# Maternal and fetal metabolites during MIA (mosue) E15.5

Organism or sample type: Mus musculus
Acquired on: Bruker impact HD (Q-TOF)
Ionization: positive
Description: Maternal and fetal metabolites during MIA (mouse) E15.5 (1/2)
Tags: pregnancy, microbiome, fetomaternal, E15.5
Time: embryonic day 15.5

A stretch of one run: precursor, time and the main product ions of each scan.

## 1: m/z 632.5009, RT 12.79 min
151.0770 | 10; 202.1207 | 17; 305.1516 | 5; 322.1486 | 5; 336.1591 | 7; 337.2784 | 5; 338.1722 | 7; 353.1985 | 5; 366.2086 | 9; 614.4783 | 7; 615.4931 | 6; 616.4707 | 39; 617.4756 | 13; 632.5037 | 100

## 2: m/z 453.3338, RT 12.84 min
143.0809 | 5; 187.0369 | 91; 188.0392 | 6; 218.0065 | 5; 218.9177 | 5; 235.0172 | 5; 311.1774 | 5; 339.3188 | 7; 350.0888 | 5; 434.2534 | 5; 434.3945 | 6; 451.2498 | 7; 451.2965 | 6; 453.3322 | 100

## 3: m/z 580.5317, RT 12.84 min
97.0989 | 7; 133.1012 | 7; 264.2655 | 21; 265.2750 | 9; 282.2780 | 42; 283.2778 | 10; 300.2928 | 37; 318.2982 | 9; 545.5026 | 6; 562.5138 | 44; 563.5212 | 16; 564.5301 | 9; 578.4134 | 22; 580.5330 | 100

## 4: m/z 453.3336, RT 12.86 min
113.0536 | 5; 123.0824 | 4; 139.0132 | 4; 139.1502 | 4; 181.0876 | 5; 187.0359 | 51; 205.0453 | 7; 242.1015 | 4; 256.0677 | 4; 264.2972 | 8; 360.4296 | 4; 451.2964 | 4; 451.3739 | 5; 453.3311 | 100

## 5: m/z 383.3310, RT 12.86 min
85.0999 | 10; 102.9929 | 11; 145.1031 | 14; 147.1150 | 22; 149.0962 | 12; 177.1275 | 21; 183.1198 | 11; 209.9590 | 12; 211.1482 | 12; 229.1564 | 17; 237.1150 | 10; 325.2858 | 15; 381.3410 | 13; 383.3329 | 100

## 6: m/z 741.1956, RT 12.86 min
167.0590 | 41; 184.0762 | 72; 185.0920 | 27; 225.0428 | 28; 239.0927 | 52; 299.0602 | 100; 301.0558 | 27; 306.2776 | 49; 307.2836 | 29; 308.2996 | 27; 344.9787 | 30; 429.0849 | 29; 503.1075 | 49; 599.5022 | 30

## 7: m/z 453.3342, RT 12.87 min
83.0874 | 4; 97.0990 | 3; 138.1214 | 4; 155.0114 | 4; 173.1058 | 4; 187.0370 | 87; 188.0391 | 15; 205.0464 | 7; 361.3546 | 4; 393.2027 | 4; 450.3701 | 3; 451.2935 | 6; 451.3299 | 7; 453.3343 | 100

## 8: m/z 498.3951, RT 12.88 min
167.0695 | 10; 173.0852 | 7; 188.1069 | 7; 201.1151 | 54; 202.1142 | 10; 216.1372 | 100; 217.1419 | 24; 218.1528 | 8; 431.3560 | 30; 432.3559 | 7; 453.3382 | 5; 454.3384 | 8; 495.5649 | 6; 498.3931 | 23

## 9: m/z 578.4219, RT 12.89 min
160.0740 | 6; 264.2678 | 5; 277.2178 | 9; 283.1189 | 7; 296.1284 | 4; 300.2900 | 4; 533.4043 | 11; 534.4046 | 6; 535.4009 | 38; 536.4017 | 13; 550.4195 | 14; 551.4326 | 7; 575.4058 | 4; 578.4191 | 100

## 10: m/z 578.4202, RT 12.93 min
173.1335 | 7; 268.0968 | 7; 281.2555 | 6; 283.1194 | 9; 293.1042 | 8; 296.1312 | 8; 335.1499 | 7; 534.4084 | 7; 535.4003 | 50; 536.4058 | 10; 550.4261 | 17; 576.3987 | 10; 576.4977 | 6; 578.4167 | 100

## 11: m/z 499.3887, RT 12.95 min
151.0739 | 7; 167.0694 | 37; 168.0732 | 5; 181.0829 | 4; 188.0378 | 7; 189.0434 | 6; 193.0879 | 5; 203.1063 | 9; 207.1011 | 9; 235.1378 | 4; 431.3506 | 100; 432.3537 | 28; 433.3614 | 4; 455.3404 | 6

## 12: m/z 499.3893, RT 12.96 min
151.0749 | 8; 165.0543 | 4; 167.0698 | 35; 175.0734 | 4; 179.0713 | 4; 179.1086 | 5; 193.0857 | 10; 221.1199 | 4; 413.3418 | 6; 413.3689 | 4; 430.3784 | 4; 431.3517 | 100; 432.3548 | 31; 455.3439 | 14

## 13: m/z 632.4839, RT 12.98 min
149.0951 | 16; 165.0903 | 9; 176.0736 | 7; 189.1279 | 6; 202.1245 | 5; 294.1130 | 6; 604.4680 | 10; 605.4790 | 12; 616.4641 | 19; 617.4775 | 5; 618.4711 | 4; 629.5017 | 6; 630.4834 | 4; 632.4758 | 100

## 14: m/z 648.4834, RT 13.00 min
187.0520 | 12; 188.1054 | 18; 286.1433 | 40; 304.1512 | 27; 322.1669 | 21; 350.1655 | 12; 378.2192 | 14; 509.4514 | 13; 630.4915 | 21; 630.6200 | 18; 632.5001 | 17; 645.5247 | 28; 646.5173 | 51; 648.4852 | 100

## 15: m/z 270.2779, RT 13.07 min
97.0627 | 5; 114.9734 | 4; 147.1233 | 6; 149.0731 | 4; 173.1403 | 4; 212.0247 | 5; 224.1629 | 8; 226.2556 | 7; 227.9911 | 5; 230.1479 | 5; 241.1037 | 4; 270.2779 | 100

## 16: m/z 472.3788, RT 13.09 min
137.1307 | 9; 144.0818 | 10; 188.1071 | 17; 211.1027 | 9; 216.1387 | 100; 217.1415 | 31; 218.1143 | 9; 234.1457 | 47; 251.0474 | 10; 286.2459 | 11; 411.3607 | 29; 412.3674 | 8; 470.3851 | 12; 472.3821 | 77

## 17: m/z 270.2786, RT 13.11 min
107.0890 | 7; 116.1091 | 8; 128.0695 | 7; 134.1042 | 6; 134.8627 | 9; 142.1215 | 6; 177.1680 | 6; 186.1069 | 4; 194.9898 | 6; 197.0888 | 7; 226.2543 | 11; 242.2486 | 6; 268.2775 | 4; 270.2786 | 100

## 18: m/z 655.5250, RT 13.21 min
106.0488 | 16; 145.0616 | 39; 233.2275 | 14; 251.2363 | 35; 252.2377 | 16; 280.2640 | 40; 308.2581 | 100; 326.2655 | 18; 330.2639 | 13; 395.2913 | 28; 413.3011 | 31; 550.4825 | 25; 637.5202 | 30; 655.5197 | 82

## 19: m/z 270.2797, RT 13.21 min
85.1005 | 5; 121.1031 | 7; 151.1125 | 7; 183.0169 | 6; 213.2367 | 8; 217.1912 | 4; 235.1595 | 5; 268.2772 | 5; 270.2758 | 100

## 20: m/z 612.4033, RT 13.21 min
81.0691 | 7; 109.0996 | 7; 174.0957 | 6; 176.0690 | 16; 177.0762 | 7; 188.0665 | 6; 264.2676 | 14; 569.3901 | 9; 570.3889 | 7; 584.4017 | 17; 585.4093 | 10; 602.4524 | 6; 609.3309 | 13; 612.4030 | 100

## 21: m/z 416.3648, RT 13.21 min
119.0841 | 2; 123.0813 | 3; 135.0832 | 2; 150.0665 | 19; 151.0754 | 58; 152.0785 | 6; 162.0942 | 2; 163.0737 | 2; 177.0933 | 7; 191.1079 | 24; 192.1107 | 3; 257.1042 | 2; 327.1427 | 2; 416.3661 | 100

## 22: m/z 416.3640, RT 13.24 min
122.0749 | 3; 123.0787 | 4; 150.0665 | 16; 151.0747 | 78; 152.0786 | 8; 173.0972 | 4; 177.0923 | 5; 191.1052 | 19; 205.1217 | 5; 373.3182 | 3; 416.3632 | 100

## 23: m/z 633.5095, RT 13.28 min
95.0833 | 25; 187.1464 | 24; 232.1331 | 48; 241.1777 | 28; 337.2766 | 100; 353.2729 | 34; 355.2637 | 98; 615.4983 | 48; 615.5591 | 22; 616.5000 | 41; 630.4886 | 26; 631.4756 | 24; 631.5285 | 34; 633.5154 | 71

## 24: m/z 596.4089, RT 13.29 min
173.0836 | 5; 204.1011 | 79; 205.1050 | 10; 310.3086 | 7; 322.1435 | 11; 323.1490 | 24; 324.1567 | 5; 334.1444 | 7; 348.1624 | 11; 362.1748 | 5; 444.2551 | 5; 512.3183 | 23; 513.3171 | 10; 596.4102 | 100

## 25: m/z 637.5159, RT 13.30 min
133.0983 | 20; 145.0979 | 24; 159.1201 | 19; 232.1337 | 39; 245.1544 | 22; 247.1724 | 23; 259.1710 | 20; 261.1875 | 21; 337.2721 | 21; 355.2654 | 73; 382.3093 | 19; 617.5445 | 20; 634.5233 | 22; 637.5217 | 100

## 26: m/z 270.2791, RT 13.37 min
80.0260 | 6; 85.1020 | 5; 109.0629 | 2; 184.1772 | 4; 209.1013 | 4; 210.2226 | 3; 214.2112 | 2; 228.2301 | 3; 251.2061 | 2; 268.2569 | 8; 270.2813 | 100

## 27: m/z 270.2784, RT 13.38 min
107.0851 | 6; 139.9794 | 7; 158.9860 | 4; 203.1799 | 6; 213.1171 | 8; 226.2604 | 10; 251.1546 | 6; 268.2616 | 11; 270.2793 | 100

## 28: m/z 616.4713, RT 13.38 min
149.0978 | 8; 204.1000 | 10; 322.1490 | 4; 336.1633 | 7; 337.1643 | 13; 362.1735 | 14; 363.1801 | 4; 530.3644 | 6; 601.4455 | 4; 602.4608 | 12; 603.4576 | 5; 604.4806 | 5; 613.4960 | 7; 616.4713 | 100

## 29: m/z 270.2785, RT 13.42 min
83.0096 | 4; 87.0411 | 5; 99.1131 | 5; 111.1129 | 5; 160.0522 | 5; 165.1263 | 5; 186.0077 | 4; 209.1494 | 6; 213.0275 | 5; 243.1139 | 5; 268.2614 | 5; 270.2776 | 100

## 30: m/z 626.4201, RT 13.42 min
95.0878 | 5; 137.1334 | 3; 149.0947 | 10; 165.0867 | 5; 176.0679 | 6; 187.1143 | 3; 189.0890 | 3; 203.0902 | 5; 203.1431 | 3; 231.1378 | 3; 584.4116 | 3; 598.4313 | 22; 599.4258 | 9; 626.4222 | 100

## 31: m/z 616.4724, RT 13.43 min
149.0960 | 7; 189.1255 | 2; 204.1029 | 5; 216.1397 | 3; 337.1668 | 5; 352.1908 | 2; 362.1741 | 6; 418.2334 | 2; 427.3595 | 2; 488.3198 | 2; 516.3474 | 2; 602.4498 | 2; 613.5027 | 3; 616.4727 | 100

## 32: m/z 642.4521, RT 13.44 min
202.1215 | 18; 215.1380 | 10; 248.1275 | 37; 254.9570 | 10; 336.1585 | 9; 349.1692 | 19; 350.1761 | 14; 364.1904 | 10; 376.1910 | 12; 404.2156 | 9; 624.4391 | 100; 625.4410 | 29; 626.4470 | 22; 642.4491 | 97

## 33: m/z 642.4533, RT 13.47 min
215.1283 | 15; 225.0786 | 14; 227.0944 | 14; 248.1269 | 17; 254.9508 | 17; 362.1700 | 14; 376.1932 | 21; 540.3486 | 31; 624.4460 | 60; 625.4493 | 43; 639.5020 | 15; 640.5272 | 16; 640.9283 | 21; 642.4556 | 100

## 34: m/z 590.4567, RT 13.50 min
294.1125 | 10; 295.1185 | 4; 308.1276 | 13; 309.1313 | 3; 310.3114 | 5; 322.1450 | 3; 364.1878 | 3; 378.2061 | 4; 392.2221 | 5; 406.2396 | 3; 420.2528 | 3; 575.4305 | 3; 587.5494 | 6; 590.4568 | 100

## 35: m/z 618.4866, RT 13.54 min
149.0950 | 9; 173.0818 | 10; 174.0897 | 6; 188.1054 | 6; 201.1152 | 37; 202.1211 | 19; 216.1378 | 91; 217.1451 | 41; 218.1465 | 8; 337.1650 | 10; 338.1733 | 7; 530.3673 | 6; 616.4725 | 100; 618.4871 | 50

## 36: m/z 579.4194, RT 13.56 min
95.0863 | 15; 137.1316 | 10; 161.1292 | 12; 187.0799 | 23; 211.1199 | 11; 225.0914 | 19; 251.1033 | 14; 299.2617 | 15; 444.3075 | 12; 471.3109 | 11; 576.4615 | 100; 577.3524 | 11; 577.4671 | 42; 579.4175 | 19

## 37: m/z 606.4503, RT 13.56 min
165.0921 | 7; 181.1230 | 6; 204.1016 | 16; 240.1028 | 5; 268.0985 | 5; 337.1697 | 6; 561.4307 | 10; 562.4255 | 6; 563.4302 | 38; 564.4353 | 14; 578.4520 | 16; 579.4642 | 12; 603.4217 | 7; 606.4501 | 100

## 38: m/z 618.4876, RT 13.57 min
145.0883 | 5; 172.0780 | 9; 173.0824 | 9; 188.1085 | 7; 201.1145 | 59; 202.1234 | 25; 216.1382 | 100; 217.1455 | 68; 218.1516 | 4; 308.1396 | 4; 337.1651 | 5; 602.4469 | 6; 616.4707 | 39; 618.4899 | 68

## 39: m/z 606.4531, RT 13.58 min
160.0770 | 5; 165.0892 | 7; 188.1124 | 4; 296.1174 | 5; 561.4263 | 17; 563.4340 | 25; 564.4410 | 9; 578.4367 | 5; 578.4662 | 7; 603.4177 | 17; 603.5012 | 5; 604.4229 | 6; 604.4824 | 4; 606.4477 | 100

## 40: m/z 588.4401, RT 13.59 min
294.1105 | 4; 307.1223 | 7; 308.1278 | 10; 310.3088 | 8; 319.1542 | 4; 334.1480 | 4; 390.2036 | 4; 460.2853 | 8; 530.3663 | 4; 531.3673 | 4; 573.4142 | 4; 574.4379 | 6; 576.4373 | 9; 588.4423 | 100

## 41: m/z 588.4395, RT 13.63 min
123.1175 | 6; 174.0899 | 7; 202.1238 | 5; 279.1273 | 9; 291.1193 | 6; 294.1142 | 9; 334.1389 | 9; 390.2049 | 6; 432.2558 | 6; 516.3354 | 7; 559.3911 | 7; 574.4182 | 6; 576.4434 | 11; 588.4373 | 100

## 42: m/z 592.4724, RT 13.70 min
177.0601 | 5; 188.1048 | 6; 202.1216 | 6; 217.1471 | 8; 308.2952 | 6; 310.3069 | 11; 548.4129 | 7; 575.4255 | 5; 576.4404 | 35; 577.4471 | 6; 589.4449 | 10; 589.5165 | 6; 590.4698 | 25; 592.4707 | 100

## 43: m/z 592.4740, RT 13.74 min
142.9405 | 6; 188.1063 | 4; 202.1236 | 9; 278.1237 | 3; 310.3083 | 5; 532.4105 | 3; 548.4081 | 7; 549.4188 | 3; 574.4556 | 4; 576.4400 | 20; 577.4404 | 12; 589.3636 | 4; 590.4744 | 100; 592.4722 | 62

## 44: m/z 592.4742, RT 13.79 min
142.9390 | 3; 174.0889 | 3; 188.1031 | 3; 202.1218 | 6; 214.1257 | 3; 511.2863 | 3; 548.4078 | 8; 549.4084 | 5; 563.4221 | 3; 576.4395 | 26; 577.4455 | 13; 589.4438 | 3; 590.4749 | 44; 592.4731 | 100

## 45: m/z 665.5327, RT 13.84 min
191.1047 | 5; 202.1205 | 5; 217.1893 | 5; 248.1266 | 27; 415.3557 | 5; 523.4697 | 9; 644.5079 | 11; 645.5066 | 13; 646.4924 | 5; 662.5222 | 17; 663.4286 | 6; 663.4737 | 9; 663.5187 | 11; 665.5327 | 100

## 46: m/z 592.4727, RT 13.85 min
142.9364 | 4; 188.1085 | 3; 202.1190 | 3; 217.1430 | 3; 230.1566 | 3; 310.3031 | 5; 532.4188 | 3; 548.4053 | 6; 549.4164 | 4; 576.4399 | 43; 577.4407 | 9; 589.5726 | 3; 590.4749 | 57; 592.4736 | 100

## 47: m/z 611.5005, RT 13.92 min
87.0428 | 9; 92.8712 | 7; 194.0806 | 9; 263.1629 | 11; 313.2711 | 8; 353.3069 | 12; 384.2866 | 14; 608.4067 | 8; 608.4592 | 10; 609.2910 | 11; 609.3376 | 26; 609.4406 | 10; 609.4808 | 8; 611.5037 | 100

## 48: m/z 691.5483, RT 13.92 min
87.0449 | 1; 282.2755 | 1; 313.2722 | 1; 353.2582 | 1; 354.2652 | 1; 355.2566 | 1; 377.2704 | 1; 549.4813 | 1; 688.4603 | 1; 688.7168 | 1; 689.4449 | 1; 689.5424 | 1; 691.5485 | 100

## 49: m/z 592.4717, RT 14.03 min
174.0900 | 1; 188.1065 | 3; 202.1221 | 6; 203.1270 | 2; 216.1373 | 2; 217.1464 | 2; 532.4109 | 1; 548.4091 | 4; 549.4118 | 2; 563.4296 | 1; 576.4380 | 13; 577.4424 | 4; 590.4586 | 1; 592.4722 | 100

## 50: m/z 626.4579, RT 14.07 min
202.1230 | 20; 203.1235 | 5; 310.1410 | 7; 321.1654 | 5; 338.1700 | 5; 348.1599 | 6; 349.1796 | 6; 350.1760 | 9; 351.1874 | 5; 366.2108 | 16; 474.3035 | 5; 610.4233 | 6; 611.4216 | 6; 626.4589 | 100

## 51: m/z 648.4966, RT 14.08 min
216.1381 | 12; 264.2642 | 22; 349.1656 | 12; 364.1906 | 50; 365.1959 | 21; 393.3096 | 10; 615.4661 | 22; 630.4906 | 100; 631.4915 | 34; 632.4723 | 62; 632.6344 | 11; 633.4767 | 14; 645.4789 | 10; 646.5297 | 21

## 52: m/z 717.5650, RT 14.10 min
101.1015 | 4; 123.1151 | 5; 279.2465 | 4; 306.2728 | 4; 314.2833 | 4; 322.1906 | 4; 377.3397 | 8; 379.2827 | 7; 575.4980 | 12; 663.4404 | 6; 714.4978 | 4; 714.5311 | 7; 715.5411 | 4; 717.5640 | 100

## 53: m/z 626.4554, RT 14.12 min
151.0730 | 4; 202.1231 | 8; 306.1460 | 6; 310.1406 | 7; 322.1436 | 5; 338.1758 | 9; 345.2380 | 8; 349.1743 | 8; 350.1795 | 8; 366.2042 | 18; 474.2973 | 5; 610.4237 | 8; 624.4556 | 4; 626.4548 | 100

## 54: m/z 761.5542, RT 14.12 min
117.0899 | 11; 184.0728 | 10; 233.1731 | 5; 273.1863 | 7; 302.2242 | 5; 314.2744 | 6; 332.1795 | 5; 336.1486 | 5; 433.2769 | 5; 591.3978 | 5; 758.5781 | 5; 759.5115 | 16; 759.8447 | 9; 761.5499 | 100

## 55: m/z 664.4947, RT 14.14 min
174.0940 | 18; 202.1247 | 83; 311.1485 | 19; 338.1727 | 19; 376.2509 | 17; 607.3837 | 20; 617.4808 | 17; 630.5104 | 19; 646.4769 | 30; 661.5235 | 22; 661.5608 | 26; 662.4513 | 41; 662.5209 | 31; 664.4894 | 100

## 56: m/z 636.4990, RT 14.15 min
190.0862 | 4; 201.1156 | 6; 202.1196 | 7; 216.1372 | 14; 217.1435 | 13; 218.1479 | 5; 309.1380 | 5; 415.3615 | 4; 416.3557 | 5; 562.4645 | 5; 590.4545 | 6; 633.5020 | 21; 634.5120 | 11; 636.4987 | 100

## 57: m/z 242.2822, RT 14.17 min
142.1490 | 43; 165.0895 | 60; 169.0836 | 74; 199.2340 | 100; 201.9838 | 55; 202.9979 | 62; 206.0443 | 52; 225.1362 | 43; 226.1718 | 52

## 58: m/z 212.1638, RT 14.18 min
83.0833 | 14; 97.0985 | 13; 110.0977 | 12; 130.0669 | 15; 130.0862 | 100; 133.0825 | 12; 153.1609 | 14; 170.1736 | 9; 170.1907 | 9; 196.0998 | 7; 212.1664 | 79

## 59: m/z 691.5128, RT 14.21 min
293.1942 | 3; 330.8827 | 3; 577.3738 | 7; 578.3835 | 3; 579.3806 | 4; 622.4415 | 3; 627.4290 | 3; 678.8439 | 3; 688.4583 | 6; 688.5413 | 4; 689.4348 | 8; 689.4969 | 44; 689.5696 | 5; 691.5113 | 100

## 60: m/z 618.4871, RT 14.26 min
278.1196 | 6; 294.1121 | 10; 295.1134 | 6; 308.1251 | 7; 322.1374 | 4; 350.1733 | 6; 364.1928 | 5; 378.2063 | 9; 406.2427 | 4; 602.4561 | 7; 603.4620 | 5; 604.4659 | 4; 616.4689 | 8; 618.4857 | 100

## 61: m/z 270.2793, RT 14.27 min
98.0522 | 9; 112.1172 | 11; 123.0418 | 7; 153.1525 | 11; 161.0136 | 5; 187.1088 | 11; 197.1008 | 9; 200.8490 | 8; 209.1882 | 11; 226.2513 | 17; 255.1455 | 15; 268.2685 | 38; 270.2778 | 100

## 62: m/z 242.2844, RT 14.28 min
92.9470 | 9; 142.1542 | 8; 160.0553 | 5; 184.2066 | 11; 216.1066 | 7; 242.2861 | 100

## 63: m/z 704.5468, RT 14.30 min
190.1211 | 14; 245.1163 | 20; 286.1413 | 33; 304.1540 | 17; 322.1630 | 40; 350.1609 | 10; 434.2889 | 24; 462.2824 | 21; 463.3007 | 12; 559.4719 | 10; 563.4971 | 12; 701.4394 | 14; 702.5035 | 10; 704.5488 | 100

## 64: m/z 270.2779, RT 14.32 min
83.0845 | 6; 130.0939 | 6; 191.1796 | 5; 226.1770 | 6; 226.2453 | 7; 268.2359 | 9; 268.2731 | 9; 270.2809 | 100

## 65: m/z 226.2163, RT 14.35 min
91.0015 | 11; 117.9805 | 7; 119.9727 | 7; 143.1097 | 12; 143.9575 | 20; 145.9547 | 8; 161.9646 | 10; 165.1273 | 6; 167.1803 | 8; 184.2075 | 13; 184.9939 | 7; 185.1805 | 7; 202.9950 | 8; 226.2175 | 100

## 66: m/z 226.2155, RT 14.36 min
97.0976 | 14; 114.9551 | 10; 117.9642 | 11; 123.0816 | 11; 140.9927 | 29; 143.9582 | 31; 161.9681 | 21; 162.9816 | 9; 163.9645 | 10; 171.1029 | 11; 179.1748 | 16; 184.2102 | 11; 187.0289 | 13; 226.2160 | 100

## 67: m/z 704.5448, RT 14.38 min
184.0739 | 16; 190.1201 | 15; 245.1245 | 10; 286.1426 | 25; 304.1541 | 20; 322.1637 | 26; 350.1578 | 28; 351.1671 | 9; 434.2870 | 11; 462.2872 | 20; 639.4970 | 20; 640.5143 | 12; 701.4940 | 18; 704.5474 | 100

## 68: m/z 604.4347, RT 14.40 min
176.0665 | 28; 177.0789 | 12; 202.0876 | 16; 282.2798 | 13; 402.3428 | 16; 537.5318 | 13; 537.5657 | 13; 561.4348 | 29; 576.4435 | 37; 601.4731 | 12; 601.5696 | 39; 602.4547 | 34; 602.5679 | 12; 604.4346 | 100

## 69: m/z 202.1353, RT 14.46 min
90.0114 | 9; 114.0930 | 11; 114.9534 | 6; 120.0571 | 100; 121.9622 | 6; 122.0503 | 12; 135.9890 | 6; 145.9807 | 4; 146.1230 | 4; 150.9623 | 10; 159.9650 | 14; 179.9836 | 7; 180.9562 | 10; 202.1328 | 47

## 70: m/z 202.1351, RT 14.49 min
80.0264 | 6; 116.1409 | 4; 120.0361 | 6; 120.0576 | 100; 122.0570 | 13; 131.9713 | 4; 133.9740 | 7; 145.9885 | 6; 152.9742 | 6; 161.9679 | 4; 167.1090 | 6; 184.2097 | 5; 202.1342 | 22

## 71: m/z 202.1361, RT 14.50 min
82.9417 | 6; 86.0936 | 4; 120.0571 | 100; 121.0590 | 13; 134.9991 | 5; 135.9915 | 5; 142.0927 | 8; 143.9566 | 4; 161.0916 | 4; 178.9552 | 5; 179.9810 | 15; 182.9626 | 5; 195.9939 | 5; 202.1355 | 68

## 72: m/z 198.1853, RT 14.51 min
139.1475 | 8; 156.1756 | 41; 198.1814 | 100

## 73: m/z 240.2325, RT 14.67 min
84.0662 | 6; 85.1042 | 7; 90.9770 | 21; 97.1022 | 6; 181.1794 | 6; 181.1925 | 6; 197.2103 | 6; 198.0146 | 6; 198.2191 | 20; 199.2325 | 7; 240.2301 | 100

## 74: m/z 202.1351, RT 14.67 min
118.1188 | 9; 120.0566 | 100; 134.9953 | 9; 135.9920 | 9; 137.9571 | 9; 142.9627 | 9; 143.9855 | 9; 155.9737 | 13; 156.9801 | 13; 159.9448 | 19; 177.9496 | 15; 177.9825 | 11; 182.9636 | 12; 202.1351 | 80

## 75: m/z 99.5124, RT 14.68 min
87.0028 | 20; 88.0022 | 46; 96.0092 | 36; 97.0092 | 100; 98.0053 | 26

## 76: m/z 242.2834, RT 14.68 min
85.0998 | 4; 90.9811 | 3; 128.1020 | 5; 133.9749 | 2; 145.9872 | 2; 161.9454 | 3; 169.9070 | 2; 172.9811 | 2; 179.9783 | 2; 192.9427 | 3; 199.2309 | 2; 242.2833 | 100

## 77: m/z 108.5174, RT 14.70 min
78.0146 | 13; 86.0067 | 11; 87.0035 | 50; 90.9045 | 16; 95.0109 | 53; 96.0087 | 60; 97.0087 | 100; 98.9522 | 9; 100.0174 | 20; 106.0123 | 30

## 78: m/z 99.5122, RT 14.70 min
87.0043 | 100; 88.0058 | 37; 96.0076 | 48; 97.0092 | 89; 98.0081 | 19

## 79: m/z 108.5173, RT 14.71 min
85.0066 | 14; 86.0071 | 41; 87.0038 | 67; 89.9538 | 11; 95.0119 | 11; 96.0086 | 100; 97.0091 | 35; 97.9455 | 7; 98.0117 | 28; 98.9499 | 7; 101.9502 | 9; 103.9519 | 12; 105.0133 | 9; 106.0112 | 13

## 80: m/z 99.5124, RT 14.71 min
74.9367 | 4; 77.9956 | 6; 78.9971 | 14; 87.0040 | 77; 88.0070 | 26; 90.9485 | 15; 92.9536 | 14; 94.9426 | 4; 96.0098 | 85; 97.0094 | 100; 98.0081 | 17

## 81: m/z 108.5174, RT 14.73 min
77.9979 | 10; 82.0153 | 10; 86.0074 | 55; 87.0041 | 100; 87.0478 | 12; 88.1053 | 6; 88.9516 | 8; 96.0086 | 16; 96.0450 | 13; 97.0113 | 25; 98.0146 | 51; 105.0116 | 11; 106.0123 | 23; 107.0166 | 21

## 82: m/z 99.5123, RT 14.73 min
77.9987 | 12; 79.0015 | 3; 86.9617 | 3; 87.0042 | 50; 88.0047 | 15; 90.0019 | 4; 90.9468 | 4; 92.9443 | 6; 96.0090 | 63; 97.0093 | 100; 98.0076 | 22

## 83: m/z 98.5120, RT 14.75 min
77.9985 | 11; 86.0075 | 13; 87.0032 | 100; 88.0052 | 10; 88.0222 | 5; 95.0107 | 4; 96.0098 | 68; 97.0119 | 27

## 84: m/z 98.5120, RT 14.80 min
77.0033 | 6; 77.9994 | 5; 86.0061 | 26; 87.0047 | 100; 88.0054 | 6; 90.9474 | 10; 95.0120 | 8; 96.0093 | 98; 97.0079 | 10

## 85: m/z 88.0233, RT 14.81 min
77.9997 | 64; 82.9964 | 19; 86.0045 | 100

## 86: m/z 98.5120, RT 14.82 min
77.9999 | 9; 78.9971 | 3; 81.1128 | 3; 86.0052 | 13; 87.0037 | 100; 87.0849 | 2; 87.1127 | 3; 88.0241 | 2; 95.0113 | 7; 96.0091 | 67; 97.0106 | 4

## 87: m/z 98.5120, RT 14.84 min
75.0611 | 2; 77.9990 | 6; 82.9970 | 2; 86.0065 | 2; 86.9814 | 3; 87.0043 | 100; 88.0046 | 2; 88.0225 | 2; 90.9489 | 8; 92.9463 | 2; 93.9881 | 2; 95.0110 | 11; 96.0095 | 90; 97.0098 | 6

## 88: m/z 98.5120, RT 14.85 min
77.9716 | 4; 86.0060 | 9; 86.9794 | 2; 87.0041 | 98; 88.0044 | 5; 90.8917 | 2; 90.9490 | 9; 95.0121 | 20; 96.0088 | 100; 97.0100 | 4

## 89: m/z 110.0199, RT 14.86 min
77.9985 | 14; 86.0087 | 5; 87.0040 | 100; 88.0055 | 4; 88.0222 | 2; 90.9454 | 3; 95.0111 | 7; 96.0094 | 69; 98.0153 | 9; 99.0132 | 33; 99.9482 | 8; 105.0142 | 8; 106.0156 | 2; 108.0171 | 4

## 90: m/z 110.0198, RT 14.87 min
77.9995 | 4; 82.9960 | 2; 86.0064 | 10; 87.0041 | 100; 90.9479 | 4; 95.0114 | 7; 96.0096 | 70; 97.0090 | 4; 98.0132 | 7; 99.0129 | 33; 99.9468 | 3; 105.0135 | 11; 108.0155 | 3

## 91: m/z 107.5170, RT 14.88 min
87.0042 | 65; 95.0097 | 100; 96.0100 | 61; 98.0143 | 57; 105.0110 | 75
